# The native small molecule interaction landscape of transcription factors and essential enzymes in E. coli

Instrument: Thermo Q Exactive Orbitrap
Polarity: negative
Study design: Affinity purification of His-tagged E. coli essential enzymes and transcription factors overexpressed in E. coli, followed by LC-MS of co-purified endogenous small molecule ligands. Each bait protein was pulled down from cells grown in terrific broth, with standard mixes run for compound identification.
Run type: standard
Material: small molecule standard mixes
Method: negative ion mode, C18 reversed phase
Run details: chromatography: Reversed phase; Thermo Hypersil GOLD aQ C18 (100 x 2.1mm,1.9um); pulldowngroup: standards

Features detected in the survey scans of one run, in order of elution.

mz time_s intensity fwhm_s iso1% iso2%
504.964 208 3.6e4 5 - -
454.980 208 3.5e4 5 - -
219.010 208 2.8e4 4 - -
516.950 208 2.8e4 4 - -
309.013 208 2.8e4 4 - -
378.960 208 2.6e4 4 - -
316.877 208 2.6e4 24 - -
490.951 208 2.4e4 4 - -
350.965 208 2.4e4 4 - -
203.128 208 2.3e4 4 - -
520.927 208 2.2e4 4 - -
343.020 208 2.0e4 4 - -
314.993 208 1.9e4 4 - -
358.196 208 1.1e4 9 - -
291.039 209 1.0e5 6 - -
371.015 209 9.9e4 7 - -
360.994 209 8.8e4 7 - -
436.975 209 8.0e4 5 - -
407.100 209 7.8e4 4 - -
376.963 209 7.1e4 7 - -
261.027 209 7.1e4 4 - -
321.033 209 4.7e4 4 - -
231.035 209 3.4e4 4 - -
353.179 209 3.3e4 10 - -
297.027 209 3.0e4 4 - -
273.007 209 3.0e4 4 - -
345.016 209 2.8e4 5 - -
358.065 209 2.5e4 7 - -
566.933 209 2.2e4 5 - -
332.999 209 2.0e4 4 - -
390.986 209 2.0e4 4 - -
185.034 209 1.8e4 4 - -
428.981 209 1.8e4 4 - -
500.973 209 1.7e4 4 - -
272.009 209 1.7e4 20 - -
463.220 209 1.6e4 21 - -
385.169 209 1.3e4 9 - -
248.072 210 4.0e4 6 - -
393.047 210 1.2e4 5 - -
271.155 212 5.8e4 11 - -
447.188 212 2.0e4 4 - -
231.160 212 1.8e4 20 - -
297.171 213 2.9e4 18 - -
331.140 213 1.7e4 57 - -
310.887 213 1.5e4 9 - -
173.117 214 7.5e4 7 - -
267.046 214 2.5e4 4 - -
397.167 214 2.1e4 6 - -
306.919 214 1.9e4 10 - -
438.878 214 1.5e4 8 - -
186.121 214 1.4e4 10 - -
174.023 214 1.2e4 9 - -
218.986 215 8.2e4 15 - -
308.891 215 5.6e4 26 - -
268.886 215 3.9e4 13 - -
499.938 215 3.7e4 11 - -
392.896 215 3.2e4 12 - -
498.290 215 2.7e4 9 - -
156.051 215 2.6e4 56 - -
197.154 215 2.5e4 9 - -
209.961 215 2.4e4 24 - -
476.860 215 2.2e4 10 - -
470.821 215 2.1e4 9 - -
428.820 215 2.0e4 11 - -
390.895 215 1.9e4 9 - -
247.087 215 1.8e4 9 - -
282.171 215 1.8e4 26 - -
276.948 215 1.8e4 10 - -
357.156 215 1.6e4 59 - -
373.119 215 1.6e4 9 - -
424.867 215 1.5e4 8 - -
225.059 215 1.4e4 6 - -
538.808 215 1.3e4 9 - -
180.965 215 1.3e4 21 - -
179.909 215 1.3e4 18 - -
323.150 215 1.3e4 8 - -
187.133 216 1.0e5 8 - -
262.937 216 4.5e4 26 - -
266.890 216 3.4e4 13 - -
345.182 216 2.9e4 4 - -
291.078 216 2.7e4 15 - -
214.909 216 2.1e4 23 - -
440.844 216 1.8e4 22 - -
552.829 216 1.7e4 10 - -
435.224 216 1.7e4 26 - -
346.865 216 1.7e4 9 - -
327.862 216 1.5e4 8 - -
222.899 216 1.4e4 10 - -
298.862 216 1.4e4 5 - -
424.844 216 1.3e4 8 - -
475.219 216 1.1e4 4 - -
273.113 217 1.0e5 5 - -
375.202 217 2.4e4 81 - -
324.897 217 2.2e4 23 - -
283.137 217 2.1e4 9 - -
388.864 217 1.6e4 8 - -
270.883 217 1.4e4 9 - -
326.864 217 1.3e4 7 - -
320.886 217 1.3e4 9 - -
177.844 217 1.3e4 74 - -
159.008 217 1.2e4 7 - -
355.195 218 1.1e5 12 23 -
438.849 218 9.6e4 13 - -
310.924 218 7.8e4 26 19 -
326.902 218 7.3e4 24 - -
408.873 218 6.5e4 12 - -
288.067 218 5.5e4 5 - -
305.917 218 4.9e4 62 - -
516.826 218 4.8e4 14 - -
422.871 218 4.1e4 23 - -
212.075 218 3.9e4 11 - -
370.891 218 3.2e4 49 - -
490.858 218 3.0e4 11 - -
339.920 218 2.6e4 23 - -
444.866 218 2.6e4 14 - -
289.937 218 2.3e4 48 - -
366.850 218 1.8e4 20 - -
406.906 218 1.8e4 9 - -
398.844 218 1.8e4 5 - -
270.926 218 1.7e4 23 - -
353.161 218 1.4e4 43 - -
191.107 218 1.3e4 66 - -
336.921 218 1.1e4 8 - -
413.183 218 1.1e4 8 - -
506.836 219 4.5e4 14 - -
344.868 219 4.1e4 13 - -
331.071 219 3.1e4 4 - -
452.865 219 2.8e4 12 - -
500.849 219 2.6e4 21 - -
328.890 219 2.5e4 12 - -
502.861 219 2.4e4 11 - -
484.854 219 2.4e4 23 - -
568.807 219 2.4e4 9 - -
352.898 219 2.0e4 22 - -
346.902 219 1.8e4 10 - -
454.856 219 1.8e4 10 - -
191.946 219 1.6e4 10 - -
246.881 219 1.5e4 20 - -
162.967 219 1.4e4 8 - -
440.889 219 1.4e4 8 - -
199.804 219 1.4e4 10 - -
522.829 219 1.3e4 8 - -
154.898 219 1.2e4 9 - -
325.108 220 7.0e4 4 - -
197.118 220 3.5e4 30 - -
214.948 220 2.0e4 23 - -
303.181 220 1.7e4 21 - -
358.064 221 5.5e4 7 - -
312.127 221 3.1e4 14 - -
190.014 221 3.0e4 8 - -
385.187 221 2.6e4 71 - -
242.975 222 7.8e4 4 - -
221.071 222 7.4e4 4 - -
307.097 222 6.0e4 11 - -
245.175 222 5.0e4 8 - -
415.197 222 2.5e4 46 - -
568.910 222 2.2e4 6 - -
503.286 222 2.0e4 30 - -
477.234 222 2.0e4 55 - -
523.276 222 1.7e4 32 - -
411.202 222 1.7e4 34 - -
374.071 222 1.7e4 41 - -
338.986 223 1.1e5 5 - -
411.079 223 1.1e5 4 - -
206.035 223 9.0e4 5 - -
368.999 223 7.9e4 7 - -
438.953 223 7.6e4 6 - -
514.934 223 7.3e4 6 - -
310.064 223 6.2e4 4 - -
197.060 223 6.1e4 10 - -
454.923 223 5.9e4 7 - -
310.985 223 5.7e4 6 - -
400.948 223 5.6e4 6 - -
384.976 223 5.3e4 6 - -
532.939 223 5.2e4 6 - -
505.265 223 4.9e4 45 - -
288.988 223 4.6e4 6 - -
387.003 223 4.5e4 5 - -
470.969 223 4.3e4 6 - -
323.007 223 4.0e4 5 - -
582.923 223 4.0e4 8 - -
367.874 223 3.7e4 4 - -
341.011 223 3.6e4 5 - -
422.975 223 3.5e4 6 - -
308.995 223 3.5e4 5 - -
449.240 223 3.3e4 48 - -
450.971 223 3.3e4 4 - -
429.213 223 3.3e4 45 - -
352.967 223 3.3e4 4 - -
370.995 223 3.0e4 5 - -
339.181 223 3.0e4 41 - -
310.156 223 3.0e4 6 - -
365.878 223 2.8e4 5 - -
594.909 223 2.8e4 4 - -
493.266 223 2.7e4 19 - -
182.036 223 2.5e4 7 - -
506.940 223 2.5e4 6 - -
200.989 223 2.4e4 43 - -
567.301 223 2.3e4 15 - -
428.924 223 2.3e4 4 - -
459.224 223 2.2e4 54 - -
521.260 223 2.2e4 41 - -
216.853 223 2.2e4 11 - -
187.939 223 2.2e4 66 - -
291.021 223 2.1e4 4 - -
336.168 223 2.1e4 43 - -
479.250 223 2.0e4 53 - -
287.150 223 1.9e4 89 - -
448.974 224 1.0e5 6 - -
436.956 224 1.0e5 6 - -
327.127 224 9.6e4 55 - -
486.999 224 9.0e4 5 - -
314.936 224 8.4e4 6 - -
374.986 224 7.4e4 7 - -
350.966 224 6.8e4 5 - -
498.956 224 6.6e4 6 - -
315.181 224 6.4e4 45 - -
316.933 224 6.0e4 6 - -
308.987 224 4.4e4 6 - -
333.964 224 4.4e4 5 - -
373.119 224 3.9e4 4 - -
398.992 224 3.8e4 5 - -
257.049 224 3.3e4 24 - -
328.958 224 3.0e4 4 - -
296.970 224 2.9e4 5 - -
369.192 224 2.8e4 74 - -
311.186 224 2.7e4 14 - -
317.125 224 2.4e4 26 - -
419.229 224 2.3e4 28 - -
447.260 224 2.2e4 32 - -
155.865 224 2.1e4 99 - -
223.006 224 1.9e4 11 - -
157.050 224 1.8e4 54 - -
255.160 225 6.6e4 25 - -
392.952 225 6.5e4 6 - -
345.182 225 3.6e4 4 - -
443.229 225 3.3e4 35 - -
456.920 225 2.8e4 5 - -
275.150 225 2.2e4 86 - -
644.892 225 2.1e4 5 - -
345.192 225 1.7e4 39 - -
213.076 225 1.7e4 9 - -
244.163 225 1.7e4 61 - -
397.187 225 1.6e4 36 - -
579.302 225 1.6e4 11 - -
309.153 227 1.2e5 15 - -
299.056 227 4.9e4 12 - -
359.171 227 2.6e4 84 - -
221.022 227 2.4e4 24 - -
199.850 227 2.0e4 33 - -
433.208 227 1.9e4 36 - -
401.182 227 1.9e4 60 - -
377.218 227 1.8e4 14 - -
255.066 228 3.5e4 8 - -
311.150 228 2.6e4 35 - -
392.896 228 2.5e4 19 - -
365.140 228 2.0e4 9 - -
283.155 229 5.0e4 44 - -
427.111 229 4.5e4 9 - -
248.924 229 2.8e4 20 - -
266.890 229 2.8e4 20 - -
484.854 229 2.3e4 8 - -
324.863 229 2.2e4 20 - -
452.864 229 2.1e4 18 - -
307.119 229 1.8e4 4 - -
198.954 229 1.6e4 5 - -
422.871 230 3.2e4 19 - -
295.155 230 2.7e4 24 - -
209.961 230 2.1e4 19 - -
276.053 230 1.8e4 8 - -
288.067 231 8.1e4 5 - -
321.174 231 8.1e4 11 - -
401.218 231 3.2e4 60 - -
281.139 231 2.7e4 36 - -
235.022 231 1.9e4 4 - -
196.943 231 1.4e4 5 - -
215.128 232 9.9e4 13 - -
253.144 232 8.9e4 5 - -
361.013 232 7.3e4 4 - -
251.018 232 6.1e4 4 - -
438.990 232 5.1e4 4 - -
343.108 232 4.7e4 9 - -
263.043 232 4.6e4 4 - -
378.979 232 4.3e4 4 - -
323.048 232 3.9e4 4 - -
456.995 232 3.5e4 4 - -
175.075 232 3.5e4 6 - -
289.062 232 3.2e4 5 - -
161.060 232 3.1e4 10 - -
473.101 233 7.0e4 4 - -
373.030 233 6.4e4 4 - -
293.055 233 6.4e4 4 - -
201.149 233 6.1e4 11 - -
363.009 233 6.1e4 4 - -
423.013 233 5.0e4 4 - -
309.033 233 4.9e4 4 - -
506.978 233 4.3e4 5 - -
209.154 233 4.3e4 4 - -
316.062 233 2.2e4 10 - -
323.169 234 1.2e5 14 20 23
279.164 234 1.2e5 12 - -
288.124 234 1.1e5 4 22 -
309.174 234 9.6e4 11 - -
264.158 234 4.8e4 5 - -
224.165 234 4.2e4 4 - -
181.159 234 3.5e4 5 - -
197.807 234 3.0e4 21 - -
475.255 234 2.1e4 32 - -
403.234 234 2.1e4 16 - -
159.007 234 2.0e4 21 - -
316.877 234 2.0e4 16 - -
329.140 234 2.0e4 8 - -
318.873 234 1.7e4 14 - -
283.119 234 1.3e4 12 - -
551.307 235 2.0e4 27 - -
353.200 236 5.2e4 15 - -
177.091 236 2.1e4 13 - -
356.893 236 1.6e4 10 - -
213.076 236 1.4e4 11 - -
441.126 237 8.8e4 12 - -
162.033 237 2.7e4 12 - -
211.097 237 2.6e4 12 - -
517.265 237 2.3e4 32 - -
269.212 237 1.8e4 19 - -
196.943 237 1.5e4 6 - -
282.907 237 1.4e4 12 - -
313.145 238 6.3e4 6 - -
260.902 238 2.6e4 46 - -
449.219 238 2.4e4 4 - -
270.926 238 2.1e4 18 - -
159.978 238 1.9e4 19 - -
431.098 238 1.8e4 6 - -
509.114 238 1.7e4 8 - -
535.312 238 1.6e4 6 - -
330.077 238 1.6e4 9 - -
455.229 238 1.6e4 16 - -
297.170 240 4.8e4 21 - -
397.224 240 3.6e4 42 - -
231.160 240 2.2e4 10 - -
476.860 240 2.1e4 12 - -
477.271 240 2.0e4 32 - -
302.082 240 1.8e4 10 - -
292.926 240 1.6e4 18 - -
344.056 241 8.6e4 6 - -
379.156 241 7.2e4 13 - -
163.075 241 6.4e4 10 - -
301.144 241 6.3e4 13 - -
467.154 241 5.2e4 5 - -
267.160 241 3.9e4 26 - -
324.898 241 3.0e4 20 - -
223.133 241 3.0e4 11 - -
297.047 241 2.8e4 5 - -
502.860 241 2.4e4 10 - -
346.902 241 2.4e4 11 - -
339.919 241 2.3e4 20 - -
360.913 241 2.1e4 17 - -
352.898 241 2.1e4 18 - -
473.239 241 1.9e4 41 - -
411.094 241 1.8e4 5 - -
176.951 241 1.7e4 19 - -
272.922 241 1.6e4 14 - -
438.877 241 1.5e4 5 - -
162.967 241 1.5e4 16 - -
300.067 242 5.9e4 6 - -
415.234 242 5.3e4 54 - -
323.190 242 5.2e4 8 - -
336.073 242 5.2e4 5 - -
444.866 242 3.7e4 13 - -
249.186 242 2.8e4 4 - -
390.893 242 2.5e4 18 - -
360.901 242 2.4e4 18 - -
387.114 242 2.1e4 40 - -
425.148 242 1.7e4 10 - -
387.239 242 1.5e4 9 - -
376.878 243 8.0e4 22 - -
224.027 243 8.0e4 5 - -
225.025 243 7.0e4 4 - -
281.175 243 6.9e4 14 - -
241.056 243 3.1e4 4 - -
457.244 243 2.3e4 34 - -
217.126 243 2.0e4 13 - -
282.936 243 1.6e4 9 - -
273.066 244 9.0e4 5 - -
531.317 244 1.9e4 15 - -
276.948 244 1.9e4 18 - -
436.899 244 1.5e4 9 - -
193.086 244 1.5e4 5 - -
455.142 245 9.0e4 15 - -
367.214 245 4.5e4 15 - -
383.142 245 4.4e4 18 - -
413.218 245 3.3e4 49 - -
273.171 245 2.8e4 28 - -
216.853 245 2.5e4 11 - -
328.890 245 2.4e4 20 - -
212.137 245 1.7e4 4 - -
287.186 246 9.0e4 10 - -
393.171 246 8.2e4 15 - -
273.207 246 3.9e4 16 - -
411.239 246 3.4e4 27 - -
214.948 246 2.3e4 19 - -
